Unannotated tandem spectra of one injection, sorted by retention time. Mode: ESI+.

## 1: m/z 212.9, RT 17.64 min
55.8	5.9
81.5	8.9
89.6	6.2
97.4	11.1
144.1	5.1
144.2	8.9
169.0	4.0
169.0	100.0
170.0	61.7
171.0	8.4
196.4	9.2
197.9	34.0
206.9	5.1
212.9	76.3

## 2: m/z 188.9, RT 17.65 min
56.7	5.2
65.7	5.8
68.7	4.7
81.6	3.0
83.5	5.3
83.6	7.2
84.6	4.0
91.5	3.5
97.5	3.4
116.3	3.3
118.3	7.5
119.3	3.8
128.2	4.6
131.2	4.3
131.2	3.8
132.2	3.7
143.2	5.8
154.1	3.0
169.0	7.2
171.0	35.3
172.0	7.1
189.0	100.0

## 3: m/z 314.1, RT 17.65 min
71.7	11.3
95.5	10.3
105.4	8.2
110.4	9.4
127.3	10.1
130.2	9.1
131.2	9.6
135.2	11.3
144.2	8.2
155.1	8.6
156.1	10.6
159.1	56.3
160.1	12.0
172.0	95.9
173.0	14.9
175.0	9.6
187.9	14.6
209.9	8.6
214.0	9.6
250.7	8.2
314.1	13.7
314.1	100.0

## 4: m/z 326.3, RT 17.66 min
57.8	4.7
58.8	5.4
70.7	8.8
75.6	5.7
77.6	45.8
81.5	4.7
83.6	7.6
91.5	7.6
95.5	7.1
99.4	34.9
109.4	10.0
130.2	6.2
131.2	6.2
172.0	5.0
174.9	9.5
196.9	4.8
197.9	6.0
243.9	9.8
245.9	6.0
326.1	4.8
326.2	23.0
326.3	100.0

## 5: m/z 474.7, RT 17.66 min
71.7	12.5
86.6	10.5
110.0	4.5
175.0	4.8
180.9	8.2
200.8	12.2
236.9	9.6
292.7	6.2
353.3	7.6
375.4	6.5
402.8	6.8
455.4	5.7
457.4	5.9
472.7	5.9
474.5	4.8
474.7	100.0

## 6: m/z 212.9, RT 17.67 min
57.7	9.1
57.8	7.1
81.5	8.6
82.6	5.6
100.5	6.8
118.3	10.6
118.3	4.8
141.1	9.6
142.1	9.1
143.2	6.1
144.1	7.6
144.2	5.6
155.1	6.3
169.0	43.3
170.0	34.7
171.0	6.6
192.0	6.6
197.9	34.7
212.9	100.0

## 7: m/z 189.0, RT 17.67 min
56.8	3.3
77.6	11.2
83.6	4.7
91.5	16.8
92.5	2.8
93.5	3.4
98.4	5.6
115.3	3.2
116.3	2.3
117.3	11.5
118.3	8.1
119.3	4.6
128.2	4.3
132.1	2.8
132.2	2.6
142.1	3.5
143.2	2.3
144.2	3.4
169.0	3.0
171.0	45.6
172.0	7.9
189.0	100.0

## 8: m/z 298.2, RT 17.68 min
46.9	6.8
57.8	9.8
71.7	2.7
74.7	26.0
75.7	5.3
83.6	4.5
84.6	5.2
85.6	5.8
121.2	5.0
141.2	7.1
141.6	3.1
159.1	3.2
182.9	5.5
193.8	2.4
298.0	2.3
298.2	100.0
298.2	3.9

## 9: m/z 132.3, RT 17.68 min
45.9	8.5
53.8	7.5
56.8	14.1
69.7	9.9
84.6	10.1
86.6	100.0
87.5	9.3
87.6	24.3
89.6	9.1
93.9	5.3

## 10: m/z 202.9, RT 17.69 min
82.6	13.9
86.6	18.9
102.4	13.2
105.4	23.5
129.2	11.7
130.2	8.5
133.2	5.3
145.1	12.8
155.1	8.9
156.1	11.7
183.9	8.5
184.9	100.0
185.9	42.7
202.9	33.1

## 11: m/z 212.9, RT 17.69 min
81.5	6.3
115.3	8.5
127.2	6.1
128.2	12.8
132.1	5.6
141.1	6.1
168.0	8.3
169.0	40.8
170.0	9.9
171.0	14.1
173.1	5.4
197.9	43.7
212.9	100.0

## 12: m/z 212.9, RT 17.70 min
91.5	11.0
93.5	12.0
96.4	4.2
98.5	7.3
102.4	11.7
117.3	9.9
140.1	9.1
143.1	6.0
144.1	8.1
144.2	5.2
168.0	8.4
169.0	29.8
170.0	64.7
172.0	5.2
197.9	19.1
198.9	11.7
212.9	100.0

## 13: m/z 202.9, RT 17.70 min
85.5	6.8
102.4	10.9
103.4	10.2
116.3	11.8
129.2	8.7
130.2	8.1
130.2	9.0
143.2	8.4
155.1	7.1
183.9	10.6
184.9	100.0
185.0	5.0
185.9	19.3
202.9	35.4

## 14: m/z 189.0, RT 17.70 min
86.6	5.2
97.5	8.5
97.5	3.0
101.4	5.3
106.4	4.2
116.3	4.7
117.3	11.0
118.3	6.9
125.3	7.5
128.3	2.8
132.1	12.1
143.2	9.3
144.1	3.4
145.2	5.8
154.1	8.1
168.0	4.5
169.0	5.0
171.0	54.5
172.0	15.6
173.0	4.3
188.8	2.9
188.9	100.0

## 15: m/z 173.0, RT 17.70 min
55.8	9.9
59.8	8.3
67.7	15.4
69.7	7.0
77.6	14.2
83.6	7.9
91.6	4.4
96.5	4.8
104.4	5.1
106.4	5.0
109.4	9.2
110.4	6.2
116.3	3.7
117.3	4.4
130.2	6.4
143.1	6.1
144.1	4.2
144.2	4.2
157.1	5.1
173.0	100.0

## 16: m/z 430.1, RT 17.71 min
59.8	7.1
89.6	5.9
91.5	14.5
99.4	3.9
101.5	7.3
119.2	4.3
121.2	6.8
157.0	5.2
158.9	4.6
171.0	7.6
187.0	4.9
224.7	4.6
226.7	8.3
235.9	4.6
311.2	3.4
387.5	4.3
430.1	4.5
430.1	100.0
430.1	2.9

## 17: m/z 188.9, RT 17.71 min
63.7	4.1
75.6	3.5
81.5	3.0
85.6	3.2
88.0	3.1
91.5	12.1
97.5	5.3
111.4	5.7
115.3	4.4
117.3	4.9
118.3	4.8
120.3	5.6
125.3	4.4
130.2	3.6
142.2	2.8
144.2	6.5
149.0	3.0
155.1	3.2
169.0	4.9
171.0	28.6
172.0	4.4
189.0	100.0

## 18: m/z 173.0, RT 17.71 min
66.7	7.6
67.7	6.5
76.6	4.3
81.6	3.9
88.5	6.0
91.5	4.9
93.5	8.5
106.4	6.8
106.4	7.4
109.4	3.4
110.4	4.8
117.3	2.9
117.8	8.8
118.3	6.8
131.2	10.5
132.2	2.2
143.2	3.5
144.0	4.9
144.1	7.7
144.2	2.6
155.1	6.2
173.0	100.0

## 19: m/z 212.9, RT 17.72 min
106.4	10.7
107.3	8.1
114.4	8.4
117.3	10.4
144.1	5.6
144.2	7.6
145.1	6.6
155.1	17.3
169.0	50.8
170.0	34.8
170.5	8.6
171.1	3.8
179.9	3.6
197.9	32.7
212.9	100.0

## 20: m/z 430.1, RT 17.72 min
59.8	10.4
89.5	3.2
89.6	5.0
91.5	11.7
93.5	4.6
115.2	2.5
149.2	3.2
158.9	8.7
174.9	8.3
189.9	5.3
193.9	5.9
199.0	2.9
226.7	11.2
226.8	4.1
236.9	6.4
295.0	3.6
307.0	3.8
311.2	2.7
352.9	4.1
388.5	4.1
429.8	3.4
430.1	100.0

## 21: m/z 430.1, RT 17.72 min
81.6	7.6
91.5	8.3
96.5	3.8
99.4	6.6
100.5	7.0
101.5	12.7
102.2	4.0
121.2	9.1
159.0	12.7
159.1	7.4
166.0	7.8
176.0	5.4
221.9	4.6
225.7	5.2
226.7	16.1
297.9	4.4
430.0	6.2
430.1	3.8
430.1	100.0

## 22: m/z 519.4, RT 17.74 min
45.9	15.1
85.6	9.8
143.2	8.2
147.1	6.8
161.0	4.1
171.0	7.5
210.9	5.0
221.9	3.2
246.8	5.9
279.9	6.2
303.0	6.9
372.5	3.0
482.8	3.7
519.4	100.0

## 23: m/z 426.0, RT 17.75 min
57.8	7.6
81.5	14.2
83.6	11.0
89.6	20.1
91.5	7.6
133.2	21.5
137.1	10.8
143.0	7.6
151.1	10.5
161.0	8.5
181.4	10.2
186.9	9.4
217.8	9.6
222.8	10.8
242.7	9.6
261.9	11.9
280.9	26.3
365.4	27.5
369.4	9.1
370.4	10.5
385.5	12.7
426.0	100.0

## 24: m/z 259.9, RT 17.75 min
78.6	15.8
85.6	5.7
91.6	5.7
119.3	4.7
125.2	6.9
130.2	12.5
134.2	4.7
146.1	49.4
147.1	26.3
148.2	5.7
159.1	7.5
171.0	7.9
175.0	59.3
186.9	7.7
187.9	20.2
188.9	6.1
200.8	7.9
213.4	8.5
259.9	100.0
260.3	5.1

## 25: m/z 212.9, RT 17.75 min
55.8	8.9
71.7	12.6
72.7	6.8
107.3	11.8
128.2	6.8
144.1	13.6
145.1	7.6
162.1	8.6
168.0	5.5
169.0	33.0
170.0	36.6
197.9	10.2
198.9	16.7
212.9	100.0

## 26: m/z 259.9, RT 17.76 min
82.6	6.8
83.6	8.0
93.5	4.6
104.4	4.6
110.4	4.6
112.4	5.5
116.3	4.2
129.2	5.3
130.2	7.5
137.0	5.1
145.1	4.7
146.1	16.7
147.1	10.8
165.0	4.0
175.0	28.3
177.8	4.0
187.9	11.7
201.9	6.1
207.9	6.6
208.9	5.3
246.7	6.8
259.9	100.0

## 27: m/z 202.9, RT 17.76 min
57.7	6.5
57.8	6.2
72.7	7.7
77.6	3.9
82.6	8.9
103.4	5.8
117.3	5.6
127.2	7.2
130.2	10.4
140.2	6.2
143.1	5.8
147.2	3.8
155.1	3.9
156.1	7.2
174.5	12.5
184.9	100.0
202.9	11.6

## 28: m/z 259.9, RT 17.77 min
78.6	2.6
83.5	2.4
91.5	3.9
93.5	2.8
95.5	2.0
104.4	4.0
123.3	3.2
129.2	3.9
131.2	2.1
133.2	2.0
143.1	2.5
146.1	4.3
147.1	12.9
154.9	2.1
163.9	2.0
175.0	12.6
187.9	3.7
188.9	2.5
198.8	2.1
201.9	3.2
214.8	2.8
259.9	100.0

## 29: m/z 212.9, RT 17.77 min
71.7	8.1
81.5	13.3
91.0	13.3
93.4	8.7
101.4	11.1
128.2	8.4
142.2	20.5
143.0	10.5
144.2	7.5
154.1	8.4
156.1	7.5
169.0	100.0
170.0	38.3
171.0	5.7
171.2	4.2
194.9	12.0
197.9	19.3
212.9	66.3

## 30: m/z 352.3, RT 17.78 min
59.8	8.1
81.6	100.0
83.6	5.9
85.6	7.7
89.5	8.5
94.5	19.2
95.5	6.1
97.5	6.3
99.5	7.1
101.4	7.7
108.4	10.5
122.3	12.1
141.0	9.7
150.1	13.0
157.0	14.4
164.1	5.5
165.1	25.1
193.9	75.9
194.9	12.5
209.9	8.5
210.9	7.7
237.8	6.5

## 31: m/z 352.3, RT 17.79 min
61.8	8.0
81.5	3.7
81.6	100.0
81.6	3.7
91.5	4.0
94.5	22.8
109.4	6.3
113.4	5.7
122.3	3.1
150.1	19.4
165.1	17.4
166.1	5.0
191.9	4.8
193.9	49.6
209.9	6.9
237.8	3.4
350.3	3.1

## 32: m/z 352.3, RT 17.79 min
61.8	6.3
81.5	3.8
81.6	100.0
94.5	19.0
95.5	6.3
108.4	4.5
109.4	4.6
122.3	4.8
150.1	12.5
165.1	18.5
191.9	4.6
193.9	53.1
194.9	5.6
209.9	3.3

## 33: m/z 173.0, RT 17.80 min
55.8	3.8
67.7	13.2
69.7	7.7
77.6	2.0
81.6	3.6
85.6	3.5
104.4	5.9
105.4	2.9
106.4	2.0
107.4	2.5
109.4	19.1
110.4	3.3
117.3	5.9
118.3	3.5
119.3	2.4
131.2	2.1
143.2	4.1
155.1	4.1
157.1	2.7
173.0	100.0

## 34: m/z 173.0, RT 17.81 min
57.8	5.6
67.7	10.0
71.7	5.8
77.6	11.2
83.6	3.4
91.5	7.1
109.4	15.7
117.3	9.4
118.3	3.7
137.2	4.8
138.1	4.4
143.1	3.9
144.1	6.3
144.2	3.2
144.7	1.8
158.1	2.3
171.0	5.8
173.0	100.0

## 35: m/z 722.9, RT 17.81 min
55.8	16.0
67.7	4.9
69.7	40.4
71.7	4.9
81.6	12.0
83.6	9.8
95.5	7.6
98.5	5.4
109.4	5.9
121.3	4.1
135.1	6.5
190.9	5.8
280.0	4.5
282.1	4.4
292.9	4.5
294.8	5.0
311.1	7.6
347.2	4.0
578.6	100.0
579.6	43.0
580.6	16.7
637.6	4.4

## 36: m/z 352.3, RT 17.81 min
81.6	100.0
94.5	17.3
95.5	3.3
108.4	6.1
136.2	4.6
150.1	20.3
165.1	17.5
191.9	3.6
193.9	55.3
194.9	3.9

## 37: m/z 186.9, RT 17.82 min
55.8	6.2
55.8	21.4
57.8	7.8
65.7	8.0
67.7	8.0
81.6	6.4
83.6	8.2
88.6	6.6
92.5	12.2
97.5	19.2
99.4	7.4
115.3	6.4
125.3	15.5
129.1	4.7
129.2	6.8
130.2	8.2
142.2	6.4
173.0	5.0
186.9	100.0
187.0	6.6

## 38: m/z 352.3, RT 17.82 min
61.8	3.7
81.6	100.0
94.5	24.3
108.4	13.1
109.4	3.2
122.3	4.6
123.3	4.1
150.1	17.5
165.1	17.8
193.9	50.1
194.9	4.3
209.9	3.3

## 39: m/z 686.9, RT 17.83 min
81.6	55.7
94.5	6.9
136.2	7.2
150.1	14.8
164.1	13.7
165.1	100.0
166.1	11.5
191.9	3.2
192.9	4.9
193.9	82.6
194.9	5.6
209.9	15.4
210.9	3.6
237.9	3.8
352.3	7.6

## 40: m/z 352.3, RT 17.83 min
81.6	100.0
94.5	24.8
95.5	3.8
108.4	8.9
122.3	3.7
136.2	5.3
150.1	17.7
164.1	4.4
165.1	27.2
191.9	3.0
193.9	53.7
194.9	5.8

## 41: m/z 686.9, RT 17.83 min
81.6	52.7
94.5	6.9
122.3	3.0
150.1	20.5
164.1	3.4
165.1	86.9
166.1	5.9
191.9	3.1
192.9	12.3
193.9	100.0
194.9	10.6
209.9	15.9
306.1	6.2
352.3	9.5

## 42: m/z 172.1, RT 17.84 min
45.9	8.4
55.8	45.0
57.8	12.0
59.8	19.9
67.7	100.0
69.7	15.1
71.7	13.3
79.6	7.3
81.6	18.6
83.6	20.2
85.6	9.0
91.5	8.8
95.5	9.1
95.5	12.9
104.4	10.9
105.4	8.2
109.4	95.3
154.1	4.5
155.1	8.4
155.1	10.5

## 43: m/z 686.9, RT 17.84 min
81.6	33.2
94.5	5.4
150.1	10.9
164.1	10.6
165.1	100.0
166.1	7.6
192.9	7.0
193.9	87.5
194.9	7.3
209.9	9.8
306.1	4.8
352.3	4.7

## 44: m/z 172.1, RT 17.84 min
54.8	9.6
55.8	27.0
59.8	17.0
65.7	21.2
67.7	69.8
68.7	7.4
69.7	16.5
72.7	14.3
81.6	18.1
83.6	38.0
91.5	9.3
95.5	22.5
106.4	14.1
107.4	9.1
109.4	100.0
111.0	5.6
119.3	10.6
144.1	6.4
144.2	7.4
155.1	10.0

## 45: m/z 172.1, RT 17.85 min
55.8	9.3
59.8	7.1
67.7	85.4
69.7	4.3
71.7	5.2
81.6	13.5
82.6	3.6
83.6	12.9
93.5	3.7
95.5	6.5
95.5	10.1
107.4	4.6
109.4	100.0
110.4	7.9
111.4	7.3
119.3	4.8
155.1	18.2

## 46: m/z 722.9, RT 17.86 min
55.8	18.9
69.7	31.1
70.7	8.2
83.6	21.8
84.6	5.2
93.5	13.8
94.5	5.0
95.5	8.1
97.5	6.2
99.5	5.2
106.4	5.2
109.4	4.9
121.3	6.1
173.0	5.3
179.9	4.8
265.0	9.4
280.0	7.4
385.5	11.3
523.2	5.2
578.6	100.0
579.6	40.1
580.6	15.0

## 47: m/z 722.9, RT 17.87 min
55.8	9.9
69.7	14.3
73.7	5.1
79.6	4.4
81.6	16.7
83.6	14.2
93.5	9.6
95.5	11.6
97.5	6.2
112.4	4.0
133.2	4.1
139.2	4.5
226.7	4.5
244.6	4.0
265.0	6.8
339.3	4.0
351.8	4.0
385.5	4.2
578.6	100.0
579.6	25.8
580.6	11.6
673.5	4.9

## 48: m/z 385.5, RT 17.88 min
57.9	5.4
120.2	10.8
133.2	8.6
162.0	9.6
163.9	8.9
185.0	9.9
191.0	11.8
195.0	16.6
271.8	6.1
301.1	6.7
365.4	14.0
385.2	6.1
385.5	100.0
385.6	47.8
385.8	7.3

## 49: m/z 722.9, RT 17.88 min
55.8	13.9
69.7	7.0
71.7	7.3
83.6	4.4
83.6	19.6
95.5	13.5
97.5	10.3
99.4	5.7
121.3	4.8
123.3	4.1
219.0	6.3
241.7	4.3
311.1	4.2
385.5	18.1
387.2	4.4
388.5	4.2
389.5	4.1
449.3	5.1
578.6	100.0
579.6	27.4
580.6	8.6
696.3	4.2

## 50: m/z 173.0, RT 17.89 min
56.8	5.9
57.8	8.2
67.7	44.4
76.6	4.8
79.6	4.5
81.6	3.1
83.6	12.2
87.6	3.9
91.5	4.9
95.5	4.0
96.5	5.5
104.4	4.3
106.4	7.9
109.4	35.3
110.4	6.4
117.3	6.8
144.1	5.8
155.1	5.9
171.0	4.3
173.0	100.0

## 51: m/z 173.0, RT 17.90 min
55.8	8.7
67.7	36.8
68.7	4.3
77.6	3.5
81.6	4.2
83.6	9.0
86.6	3.0
93.5	3.2
95.5	10.7
104.4	4.9
109.4	41.9
110.4	5.0
118.3	4.1
119.3	5.2
130.2	3.6
131.2	3.9
143.2	2.4
155.1	5.7
156.1	2.1
158.1	2.5
173.0	100.0

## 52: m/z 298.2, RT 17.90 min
57.8	10.4
69.7	3.2
69.7	6.9
74.7	8.0
85.6	10.4
97.5	6.1
139.1	5.2
154.1	6.7
164.9	5.6
181.0	4.8
183.9	9.7
185.1	6.9
185.9	4.8
217.8	5.0
297.9	3.2
298.0	7.1
298.2	100.0
298.2	18.2
298.3	3.7

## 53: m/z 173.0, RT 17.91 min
55.8	4.3
67.7	24.9
68.7	3.9
69.7	2.8
81.6	4.4
83.6	7.3
86.6	2.7
91.5	8.3
95.5	5.9
105.4	3.9
107.3	3.3
109.4	3.5
109.4	35.7
110.4	10.9
117.3	2.9
120.7	2.9
143.1	1.4
144.1	2.1
155.1	7.6
156.1	4.8
173.0	2.6
173.0	100.0

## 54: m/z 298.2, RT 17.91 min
46.9	8.2
57.8	8.4
72.7	11.9
74.7	19.9
91.5	8.2
98.4	9.9
137.2	4.0
159.1	6.4
159.1	3.5
161.1	5.2
166.0	6.0
208.9	3.8
298.2	100.0

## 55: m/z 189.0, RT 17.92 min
55.8	4.5
55.8	11.2
69.7	3.7
81.6	3.8
83.6	9.2
86.6	5.2
89.5	4.9
90.5	4.6
91.5	7.8
97.5	15.1
105.4	3.5
107.4	4.1
115.3	6.1
118.3	5.1
125.3	12.5
143.1	3.8
144.2	6.7
154.1	6.6
155.1	5.3
171.0	58.4
172.0	12.0
188.9	100.0

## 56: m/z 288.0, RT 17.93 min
83.5	8.0
91.5	8.9
91.5	8.0
104.4	8.6
105.4	12.1
118.3	7.1
119.2	4.7
120.3	16.0
121.2	16.9
146.1	36.4
147.1	31.1
148.1	8.3
175.0	40.8
186.9	11.2
187.9	21.0
188.9	16.6
201.9	6.8
204.9	12.1
250.9	6.2
287.8	4.7
288.0	100.0

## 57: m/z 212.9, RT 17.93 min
59.8	10.5
95.5	5.2
97.4	14.2
100.4	10.5
115.3	7.4
128.2	18.2
141.2	7.1
143.1	6.2
143.2	9.6
143.7	4.3
144.2	5.9
155.1	13.3
166.0	11.7
169.0	52.1
170.0	29.0
170.6	4.9
183.9	8.0
197.9	37.0
209.9	7.7
212.9	100.0

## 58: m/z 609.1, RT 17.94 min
87.6	9.7
91.5	11.3
133.2	10.8
144.2	6.2
155.1	8.6
193.9	9.9
216.7	9.7
220.7	6.5
261.0	7.5
268.8	5.9
274.9	7.0
277.0	6.7
278.7	8.9
292.9	8.9
359.3	5.9
385.5	7.5
409.8	8.6
489.8	11.6
514.2	6.5
568.2	7.8
585.0	9.4
609.1	100.0

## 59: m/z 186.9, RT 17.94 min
55.8	2.4
55.8	2.8
57.8	3.6
60.8	3.0
65.7	3.3
69.7	4.0
70.7	2.6
83.6	12.1
86.6	2.1
90.5	9.1
97.5	4.4
107.4	8.0
117.3	2.3
118.3	3.1
120.3	2.7
125.3	8.2
129.1	2.7
143.1	2.7
144.2	4.0
169.0	2.7
173.0	2.7
186.9	100.0

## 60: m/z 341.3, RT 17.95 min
57.8	11.3
71.7	7.2
83.6	13.0
91.5	10.7
105.4	18.5
115.3	8.4
131.2	12.4
159.0	17.9
172.0	12.1
172.0	11.3
185.9	8.1
213.9	14.7
298.1	6.9
311.1	12.4
341.3	100.0
341.3	10.7

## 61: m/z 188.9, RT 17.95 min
53.8	3.7
55.8	6.8
81.6	3.0
83.6	6.1
97.5	18.4
103.4	4.4
106.4	3.5
117.3	3.9
118.3	12.9
121.3	2.8
125.3	4.4
128.3	3.0
130.2	7.8
132.1	8.1
140.2	3.1
142.2	3.5
143.2	7.2
145.1	3.4
154.1	3.3
169.0	4.0
171.0	26.5
189.0	100.0

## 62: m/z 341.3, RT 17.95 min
65.7	4.7
91.5	11.5
107.4	5.9
133.5	3.2
141.1	5.9
160.9	3.2
172.0	8.5
182.9	8.7
214.4	7.9
341.3	100.0

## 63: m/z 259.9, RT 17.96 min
59.8	9.6
93.5	9.1
103.4	5.7
107.4	6.8
118.3	5.9
119.0	2.5
131.2	5.5
136.2	4.6
137.0	3.9
142.1	4.4
143.2	4.4
146.1	36.3
147.1	50.3
148.1	4.3
149.3	2.5
162.0	8.2
174.0	4.6
175.0	28.6
181.0	5.7
187.9	27.1
259.8	3.7
259.9	100.0

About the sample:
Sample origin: Pseudomonas aeruginosa
Instrument: timsTOF Pro
Study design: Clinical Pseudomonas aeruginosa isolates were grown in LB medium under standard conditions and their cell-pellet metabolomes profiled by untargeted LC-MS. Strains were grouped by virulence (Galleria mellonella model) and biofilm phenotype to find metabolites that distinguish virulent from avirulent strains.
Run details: strain: isolate MHH16050; material: bacterial cell pellet; time: grown to OD600 about 2; medium: LB medium; extract: methanol; method: reversed-phase C18 LC-MS, ESI positive, timsTOF Pro
Data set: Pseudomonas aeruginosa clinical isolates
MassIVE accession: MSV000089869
